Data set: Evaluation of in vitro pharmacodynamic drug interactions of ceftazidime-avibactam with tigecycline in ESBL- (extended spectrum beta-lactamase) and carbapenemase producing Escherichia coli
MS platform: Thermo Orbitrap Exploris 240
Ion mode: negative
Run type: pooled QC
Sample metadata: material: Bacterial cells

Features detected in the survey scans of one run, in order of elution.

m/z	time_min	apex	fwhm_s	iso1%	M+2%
771.517	0.79	4.3e5	6	-	-
628.469	0.79	4.1e5	6	-	-
315.254	0.79	3.0e5	11	-	-
369.302	0.79	2.3e5	6	-	-
309.153	0.80	8.2e5	4	-	-
311.259	0.80	7.1e5	5	-	-
295.228	0.80	6.9e5	5	-	-
233.082	0.80	6.7e5	6	-	-
251.202	0.80	5.8e5	7	-	-
652.437	0.80	5.5e5	4	-	-
275.223	0.80	4.8e5	8	-	-
99.045	0.80	3.9e5	6	-	-
345.229	0.80	3.7e5	8	-	-
743.486	0.80	3.5e5	4	-	-
347.208	0.80	2.8e5	4	-	-
345.192	0.80	2.5e5	7	-	-
759.517	0.81	1.6e6	6	57	-
211.171	0.81	1.4e6	4	-	-
705.470	0.81	1.2e6	5	49	-
731.486	0.81	7.9e5	6	51	-
707.487	0.81	6.4e5	6	-	-
247.170	0.81	4.9e5	10	-	-
270.216	0.81	4.6e5	4	-	-
305.179	0.81	4.2e5	6	-	-
313.275	0.81	4.0e5	4	-	-
339.164	0.81	3.4e5	5	-	-
321.174	0.81	3.3e5	4	-	-
187.098	0.81	2.5e5	4	-	-
217.181	0.81	2.3e5	5	-	-
285.207	0.81	2.3e5	6	-	-
333.192	0.81	2.0e5	4	-	-
83.170	0.81	1.8e5	5	-	-
299.259	0.82	1.8e6	5	22	-
79.944	0.82	8.5e5	5	-	-
283.228	0.82	6.4e5	7	-	-
787.548	0.82	6.0e5	6	-	-
83.058	0.82	6.0e5	5	-	-
223.134	0.82	4.4e5	11	-	-
82.834	0.82	3.6e5	5	-	-
267.160	0.82	2.7e5	4	-	-
223.170	0.82	2.2e5	4	-	-
85.949	0.82	1.8e5	4	-	-
255.197	0.83	1.8e6	4	14	-
665.440	0.83	1.1e6	5	-	-
763.513	0.83	7.0e5	4	38	-
295.138	0.83	6.9e5	3	-	-
99.045	0.83	6.5e5	4	-	-
363.203	0.83	5.6e5	6	-	-
283.155	0.83	5.4e5	6	-	-
789.528	0.83	5.0e5	4	38	-
341.180	0.83	4.6e5	3	-	-
149.061	0.83	4.3e5	4	-	-
761.498	0.83	4.2e5	5	73	-
313.239	0.83	4.0e5	4	-	-
663.424	0.83	3.6e5	4	-	-
361.224	0.83	3.2e5	4	-	-
261.150	0.83	3.1e5	6	-	-
325.239	0.83	2.8e5	6	-	-
313.202	0.83	2.8e5	5	-	-
379.234	0.83	2.6e5	4	-	-
363.240	0.83	2.5e5	5	-	-
315.182	0.83	2.4e5	6	-	-
80.055	0.83	2.4e5	6	-	-
347.171	0.83	2.3e5	7	-	-
327.218	0.83	2.0e5	4	-	-
155.072	0.84	1.9e6	4	12	-
271.228	0.84	1.7e6	4	23	-
113.061	0.84	1.6e6	4	-	-
257.140	0.84	6.6e5	4	-	-
735.482	0.84	5.7e5	3	42	-
247.192	0.84	4.9e5	2	-	-
321.156	0.84	4.6e5	2	-	-
327.164	0.84	4.6e5	3	-	-
257.212	0.84	4.5e5	4	-	-
289.166	0.84	4.2e5	4	-	-
297.171	0.84	4.0e5	6	-	-
259.155	0.84	3.9e5	4	-	-
267.197	0.84	3.8e5	4	-	-
291.164	0.84	3.6e5	2	-	-
317.161	0.84	3.6e5	7	-	-
249.153	0.84	3.2e5	4	-	-
305.197	0.84	3.1e5	6	-	-
111.045	0.84	3.1e5	6	-	-
95.050	0.84	3.0e5	3	-	-
271.192	0.84	2.8e5	4	-	-
679.455	0.84	2.8e5	5	-	-
195.103	0.84	2.8e5	4	-	-
279.160	0.84	2.7e5	3	-	-
375.203	0.84	2.7e5	2	-	-
151.040	0.84	2.2e5	3	-	-
167.072	0.84	1.8e5	3	-	-
245.176	0.84	1.7e5	2	-	-
772.522	0.84	1.5e5	4	-	-
195.139	0.85	1.6e6	5	16	-
183.139	0.85	8.8e5	5	-	-
241.108	0.85	8.1e5	4	-	-
305.161	0.85	7.2e5	4	21	-
241.181	0.85	6.0e5	4	-	-
277.145	0.85	5.7e5	2	-	-
307.195	0.85	5.3e5	2	-	-
